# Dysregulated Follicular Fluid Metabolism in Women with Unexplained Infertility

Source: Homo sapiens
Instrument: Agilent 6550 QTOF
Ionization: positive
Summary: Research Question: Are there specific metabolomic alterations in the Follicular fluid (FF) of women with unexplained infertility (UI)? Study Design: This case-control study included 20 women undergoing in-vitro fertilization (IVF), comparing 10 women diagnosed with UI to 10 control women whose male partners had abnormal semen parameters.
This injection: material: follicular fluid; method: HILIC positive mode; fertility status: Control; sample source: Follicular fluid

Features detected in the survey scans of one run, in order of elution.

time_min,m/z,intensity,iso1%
17.42,435.2227,4.0e3,-
17.42,360.1572,3.8e3,-
17.42,283.1911,3.7e3,-
17.42,419.1914,3.7e3,-
17.42,338.1678,3.6e3,-
17.42,324.1561,3.2e3,-
17.42,480.2438,2.8e3,-
17.42,403.1965,2.8e3,-
17.42,245.1985,2.4e3,-
17.42,712.6357,2.4e3,-
17.42,450.2347,2.2e3,-
17.42,524.8004,2.1e3,-
17.42,325.1753,2.1e3,-
17.42,464.2488,2.1e3,-
17.42,268.1547,2.0e3,-
17.42,816.8360,2.0e3,-
17.42,477.1007,1.9e3,-
17.42,491.1166,1.9e3,-
17.42,508.2749,1.8e3,-
17.42,227.1188,1.7e3,-
17.42,310.1662,1.7e3,-
17.42,256.0984,1.6e3,-
17.42,151.0869,1.6e3,-
17.42,537.3006,1.4e3,-
17.42,367.1366,1.4e3,-
17.42,478.2592,1.2e3,-
17.48,362.1703,6.1e3,-
17.48,474.9734,5.8e3,-
17.48,251.0733,4.7e3,-
17.48,395.2281,3.7e3,-
17.48,462.2335,3.5e3,-
17.48,492.2444,2.8e3,-
17.48,382.4113,2.1e3,-
17.48,594.9314,2.0e3,-
17.48,478.2298,1.9e3,-
17.48,171.1833,1.8e3,-
17.48,465.2373,1.7e3,-
17.48,447.2229,1.6e3,-
17.48,496.2402,1.5e3,-
17.48,417.2119,1.5e3,-
17.57,799.6691,4.5e3,-
17.57,347.1226,3.8e3,-
17.57,792.6984,3.7e3,-
17.57,293.1492,3.4e3,-
17.57,388.1460,3.3e3,-
17.57,766.6833,2.9e3,-
17.57,870.7316,2.8e3,-
17.57,773.6536,2.8e3,-
17.57,811.6707,2.7e3,-
17.57,740.6679,2.6e3,-
17.57,433.0979,2.5e3,-
17.57,334.1399,1.6e3,-
17.57,431.1896,1.4e3,-
17.62,879.7319,7.7e3,57
17.62,782.7148,6.5e3,51
17.62,827.7010,5.6e3,55
17.62,877.7170,5.4e3,54
17.62,853.7165,5.4e3,62
17.62,768.6990,5.3e3,53
17.62,806.7148,5.2e3,57
17.62,846.7456,5.0e3,56
17.62,780.6993,4.5e3,-
17.62,825.6864,4.5e3,-
17.62,919.7058,3.9e3,-
17.62,123.0534,3.7e3,-
17.62,815.6993,3.4e3,55
17.62,243.1101,3.4e3,-
17.62,839.7021,3.1e3,-
17.62,180.9016,2.6e3,-
17.62,832.7299,2.4e3,-
17.62,754.6834,2.1e3,-
17.62,432.1487,2.1e3,-
17.62,392.2845,1.7e3,-
17.62,219.0852,1.7e3,-
17.70,881.7462,8.1e3,57
17.70,834.7459,7.8e3,60
17.70,907.7624,7.0e3,54
17.70,855.7311,7.0e3,58
17.70,595.3639,6.9e3,42
17.70,495.1449,6.7e3,-
17.70,862.7763,5.6e3,56
17.70,229.0951,4.7e3,-
17.70,829.7148,3.8e3,-
17.70,551.4978,3.5e3,-
17.70,577.5129,3.5e3,-
17.70,109.0506,3.4e3,-
17.70,841.7163,3.2e3,-
17.70,860.7604,3.0e3,-
17.70,244.1075,2.8e3,-
17.70,537.4838,2.2e3,-
17.70,523.4669,2.2e3,-
17.70,601.5141,2.2e3,-
17.70,549.4822,1.9e3,-
17.70,575.4964,1.7e3,-
17.75,838.7754,5.3e3,53
17.75,284.2914,4.9e3,-
17.75,864.7909,4.6e3,55
17.75,890.8071,3.0e3,-
17.75,360.0947,2.8e3,-
17.75,312.3228,2.5e3,-
